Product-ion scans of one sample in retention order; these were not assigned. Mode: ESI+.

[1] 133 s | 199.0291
[74.0966,11]
[78.9971,4]
[97.0076,18]
[100.0756,3]
[106.9919,45]
[125.0025,100]
[128.9510,5]
[158.0029,47]
[170.1175,4]
[174.9848,16]
[176.0133,24]
[176.9818,4]

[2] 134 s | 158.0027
[78.9971,8]
[90.9766,8]
[97.0076,45]
[106.9919,43]
[112.0756,5]
[112.1120,7]
[125.0025,100]

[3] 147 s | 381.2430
[57.0036,5]
[90.9769,7]
[101.9370,6]
[171.1379,14]
[198.8242,6]
[241.2271,7]
[381.2434,100]

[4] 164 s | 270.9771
[57.0704,5]
[135.0029,100]
[158.1536,7]
[212.1415,3]

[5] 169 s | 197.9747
[53.9475,6]
[62.9821,100]
[67.9177,5]
[71.0945,5]
[90.9766,6]
[129.9875,82]
[153.1377,6]
[170.1182,7]

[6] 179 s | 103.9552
[58.0655,14]
[62.9294,100]
[87.0441,18]

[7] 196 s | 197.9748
[58.0406,4]
[62.9821,100]
[79.8721,4]
[82.0032,5]
[90.9767,7]
[114.9350,5]
[129.9875,78]

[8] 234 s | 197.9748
[62.9821,100]
[90.9768,5]
[129.9876,68]

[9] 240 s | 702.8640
[59.0497,11]
[77.8820,4]
[90.9766,48]
[146.9575,5]
[158.9641,48]
[226.9516,100]
[294.9367,6]
[352.3182,5]
[362.9275,6]

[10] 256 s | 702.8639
[59.0495,4]
[90.9767,53]
[158.9644,58]
[226.9517,100]
[294.9365,5]
[362.9260,15]
[430.9156,4]
[608.4161,3]

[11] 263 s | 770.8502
[57.0343,4]
[59.0496,28]
[87.0445,4]
[90.9767,47]
[104.1218,4]
[158.9643,57]
[226.9519,100]
[252.2900,5]
[362.9259,9]
[423.9904,5]
[430.9097,7]
[504.8663,5]
[569.8073,5]

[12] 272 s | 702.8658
[90.9767,50]
[158.9641,61]
[226.9516,100]
[294.9395,4]
[362.9268,6]

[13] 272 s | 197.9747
[62.9822,100]
[74.1022,5]
[90.9767,6]
[119.8947,7]
[129.9876,80]
[180.1000,6]

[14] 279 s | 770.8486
[57.0340,3]
[59.0496,23]
[83.1039,3]
[90.9766,46]
[158.9640,50]
[226.9518,100]
[235.8901,4]
[294.9374,5]
[362.9268,16]
[540.7076,4]
[603.7208,4]

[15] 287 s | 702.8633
[59.0496,5]
[90.9767,41]
[158.9640,55]
[226.9515,100]
[362.9259,9]

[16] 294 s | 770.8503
[59.0496,31]
[90.9767,54]
[158.9641,54]
[166.0586,4]
[226.9515,100]
[362.9252,9]
[390.7841,4]
[427.7824,5]

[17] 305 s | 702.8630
[59.0496,5]
[89.0599,4]
[90.9766,57]
[158.9641,65]
[208.2087,4]
[226.9514,100]
[232.8539,4]
[362.9269,14]
[443.8472,4]

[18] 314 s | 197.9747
[62.9821,100]
[90.9763,6]
[96.0615,5]
[129.9875,67]
[138.8313,4]
[180.1008,6]

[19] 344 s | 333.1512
[61.9441,2]
[62.9821,4]
[80.9478,23]
[90.9765,4]
[105.0749,3]
[107.9669,12]
[129.9872,23]
[182.8012,3]
[198.0170,3]
[223.0797,3]
[290.8717,4]
[333.1520,100]

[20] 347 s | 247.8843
[80.9479,18]
[107.9667,100]
[162.9071,13]

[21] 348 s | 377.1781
[80.9481,15]
[82.9448,9]
[91.8728,2]
[227.1997,2]
[377.1781,100]

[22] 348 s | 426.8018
[80.9480,34]
[82.9448,9]
[90.9766,100]
[96.9218,6]
[157.1849,6]
[170.9379,5]
[184.8888,71]
[242.8474,33]
[291.9993,5]
[334.1866,6]
[385.1772,12]

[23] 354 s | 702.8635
[89.9022,4]
[90.9766,39]
[95.9633,4]
[158.9641,60]
[226.9516,100]
[242.0448,5]
[362.9271,18]

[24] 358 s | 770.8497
[90.9766,50]
[158.9641,58]
[226.9515,100]
[362.9263,14]
[430.9135,5]

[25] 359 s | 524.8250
[184.8887,100]
[185.8892,7]
[252.8760,94]
[320.8635,48]
[388.8481,6]

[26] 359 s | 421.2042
[50.0599,2]
[61.0589,2]
[80.9478,19]
[85.9330,2]
[90.9766,15]
[146.9812,8]
[158.9637,9]
[202.8873,2]
[216.9214,8]
[226.9497,2]
[227.1992,10]
[321.1425,2]
[378.9025,2]
[421.2014,100]

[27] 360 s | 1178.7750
[90.9765,31]
[158.9641,42]
[226.9515,100]
[362.9257,10]
[430.9141,7]

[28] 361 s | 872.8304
[90.9767,95]
[106.9504,4]
[158.9640,73]
[226.9515,100]

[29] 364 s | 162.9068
[62.0742,13]
[101.9542,18]
[105.0337,34]
[116.0523,16]
[121.0649,100]
[162.9093,17]

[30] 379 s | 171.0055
[84.9598,4]
[88.9526,100]
[106.9631,24]
[124.9737,10]
[147.9897,6]

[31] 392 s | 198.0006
[84.9598,16]
[97.0076,6]
[102.9703,4]
[106.9919,14]
[113.9637,6]
[125.0025,33]
[131.9745,3]
[156.9745,9]
[158.0028,16]
[169.9440,5]
[170.1175,5]
[174.9849,100]
[175.9559,7]
[175.9837,3]
[176.0130,8]
[179.9902,4]
[183.9418,5]
[184.9610,3]
[198.0008,36]

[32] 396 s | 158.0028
[55.9348,7]
[78.9971,8]
[84.9597,3]
[86.0964,4]
[97.0076,47]
[106.9919,43]
[111.9683,5]
[112.1120,9]
[125.0025,100]
[128.9506,8]
[135.9453,3]
[146.9612,5]

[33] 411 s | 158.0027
[55.9348,16]
[72.9373,3]
[78.9971,8]
[84.9597,3]
[88.9684,4]
[90.9476,4]
[97.0075,44]
[106.9918,42]
[111.9682,10]
[112.1119,7]
[125.0024,100]
[125.9608,5]
[128.9506,17]
[129.9788,4]
[135.9453,8]
[146.9612,11]
[153.9558,6]

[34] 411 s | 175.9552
[55.9348,7]
[56.9652,11]
[84.9597,41]
[88.9686,5]
[92.9496,4]
[97.0075,24]
[102.9701,11]
[106.9919,41]
[113.9637,10]
[120.9807,4]
[125.0025,100]
[125.9611,4]
[128.9506,21]
[130.0649,7]
[131.0014,5]
[131.9741,4]
[135.9452,7]
[146.9611,14]
[148.0180,5]
[149.0121,12]
[152.0128,7]
[153.0136,5]
[153.9561,6]
[154.9576,6]
[158.0027,22]
[163.9626,18]
[166.0284,4]
[172.9670,5]

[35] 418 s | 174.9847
[56.9652,7]
[78.9971,3]
[84.9597,19]
[86.0965,4]
[87.0441,4]
[92.9495,3]
[97.0076,19]
[100.0755,3]
[100.9909,4]
[102.9702,4]
[106.9919,33]
[119.0016,4]
[120.0239,3]
[125.0025,81]
[128.1068,4]
[128.1434,3]
[133.0076,3]
[148.0186,4]
[152.0130,6]
[154.9570,3]
[156.1018,3]
[156.9745,7]
[158.0029,19]
[163.9624,8]
[165.0070,5]
[166.0290,2]
[172.9674,3]
[174.9849,100]

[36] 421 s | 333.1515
[57.0704,2]
[84.9599,10]
[90.0751,2]
[105.0337,2]
[110.0409,2]
[135.0028,15]
[149.0595,5]
[227.2004,22]
[264.9289,3]
[292.9268,4]
[293.9252,2]
[294.9303,8]
[297.9977,3]
[304.9173,3]
[310.3777,11]
[314.8796,3]
[317.8763,2]
[319.3830,11]
[319.8796,3]
[320.8924,3]
[322.9253,2]
[329.8952,3]
[333.1519,100]

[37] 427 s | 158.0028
[55.9348,7]
[78.9971,11]
[97.0075,43]
[106.9918,51]
[125.0024,100]
[128.9506,7]
[135.9452,4]
[146.9612,4]

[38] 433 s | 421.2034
[54.9128,4]
[84.9596,5]
[114.0518,4]
[130.9407,5]
[149.0535,5]
[193.8490,4]
[200.8049,5]
[217.8442,5]
[227.2002,65]
[232.9288,11]
[307.8315,6]
[380.9030,31]
[398.9101,5]
[421.2014,100]

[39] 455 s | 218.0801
[56.9652,4]
[70.0652,3]
[84.0809,3]
[84.9597,29]
[88.9525,4]
[102.9700,6]
[120.9806,3]
[128.1067,3]
[149.0123,5]
[152.1072,3]
[162.9204,4]
[172.9520,3]
[173.0117,3]
[180.9310,6]
[182.9357,8]
[190.0858,7]
[191.9412,25]
[192.9398,4]
[194.9433,32]
[199.9962,6]
[200.0704,3]
[200.1279,100]
[200.1641,8]
[200.9255,7]
[200.9467,12]
[208.9261,5]
[218.0807,29]

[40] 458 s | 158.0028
[55.9348,7]
[78.9971,9]
[97.0075,43]
[106.9919,46]
[125.0024,100]
[128.9506,8]
[135.9452,3]
[146.9612,5]

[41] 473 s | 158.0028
[55.9348,6]
[78.9971,8]
[97.0075,42]
[106.9918,45]
[125.0024,100]
[128.9505,7]
[135.9452,3]
[146.9612,4]

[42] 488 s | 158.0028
[55.9348,6]
[78.9971,8]
[97.0075,43]
[106.9918,44]
[125.0024,100]
[128.9505,7]
[135.9452,3]
[146.9612,4]

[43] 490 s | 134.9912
[56.9652,17]
[84.9597,100]
[92.9496,4]
[97.0076,9]
[97.0228,8]
[102.0148,5]
[102.9702,26]
[111.0202,10]
[113.9636,4]
[120.0255,3]
[120.9808,13]
[125.9863,4]
[133.0171,4]

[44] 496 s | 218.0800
[56.9653,4]
[81.0337,4]
[84.9597,36]
[88.9526,4]
[102.9703,6]
[131.0016,4]
[149.0122,3]
[162.9208,4]
[172.9526,4]
[180.9312,8]
[182.9353,8]
[190.0859,6]
[191.9411,29]
[192.9404,4]
[194.9434,24]
[199.9968,5]
[200.1279,100]
[200.1648,8]
[200.9259,7]
[200.9465,16]
[201.1312,4]
[205.9384,3]
[208.9263,4]
[212.9390,3]
[218.0807,27]

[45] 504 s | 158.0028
[55.9348,6]
[78.9971,9]
[97.0075,45]
[106.9919,45]
[125.0024,100]
[128.9506,6]
[146.9612,4]

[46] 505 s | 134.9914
[56.9652,20]
[84.9598,100]
[90.0150,3]
[92.9496,3]
[97.0077,8]
[97.0228,8]
[102.0150,5]
[102.9702,21]
[111.0202,10]
[113.9637,3]
[120.9808,11]
[125.9862,4]
[128.0192,4]
[133.0171,3]

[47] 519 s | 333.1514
[59.0472,2]
[84.9599,9]
[135.0027,31]
[149.0599,14]
[227.2003,25]
[236.9646,3]
[289.9122,3]
[302.8956,3]
[307.8831,3]
[310.3771,5]
[316.8943,2]
[317.3729,3]
[319.3816,9]
[320.8932,2]
[333.1516,100]

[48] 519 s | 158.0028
[55.9348,5]
[78.9971,8]
[97.0075,42]
[106.9919,44]
[125.0024,100]
[128.9506,6]
[146.9612,4]

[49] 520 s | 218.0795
[56.9652,5]
[72.0809,3]
[84.0809,3]
[84.9598,30]
[88.9526,5]
[95.0492,3]
[102.9703,7]
[128.1072,3]
[149.0119,4]
[161.9580,3]
[162.9207,4]
[173.0119,4]
[176.0709,5]
[180.9315,8]
[182.9358,9]
[190.0864,6]
[191.9413,22]
[192.9406,5]
[194.9437,22]
[199.9968,4]
[200.1280,100]
[200.1646,6]
[200.9259,9]
[200.9466,19]
[201.1312,4]
[205.9386,3]
[208.9254,5]
[218.0806,30]

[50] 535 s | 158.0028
[55.9348,4]
[78.9971,8]
[97.0075,43]
[106.9918,44]
[125.0024,100]
[128.9505,5]
[146.9611,3]

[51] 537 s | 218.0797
[84.0808,3]
[84.9597,27]
[88.9525,3]
[102.9703,6]
[149.0119,4]
[162.9202,5]
[172.9523,3]
[180.9306,9]
[182.9362,8]
[190.0858,8]
[191.9411,25]
[192.9395,7]
[194.9433,27]
[199.9957,5]
[200.1279,100]
[200.1640,8]
[200.9256,9]
[200.9464,17]
[201.9462,3]
[208.9268,3]
[218.0806,30]

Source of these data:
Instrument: Q Exactive
Study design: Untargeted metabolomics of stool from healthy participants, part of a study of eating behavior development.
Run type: blank
Method: C18 RP-UHPLC, Q Exactive, positive mode
Project: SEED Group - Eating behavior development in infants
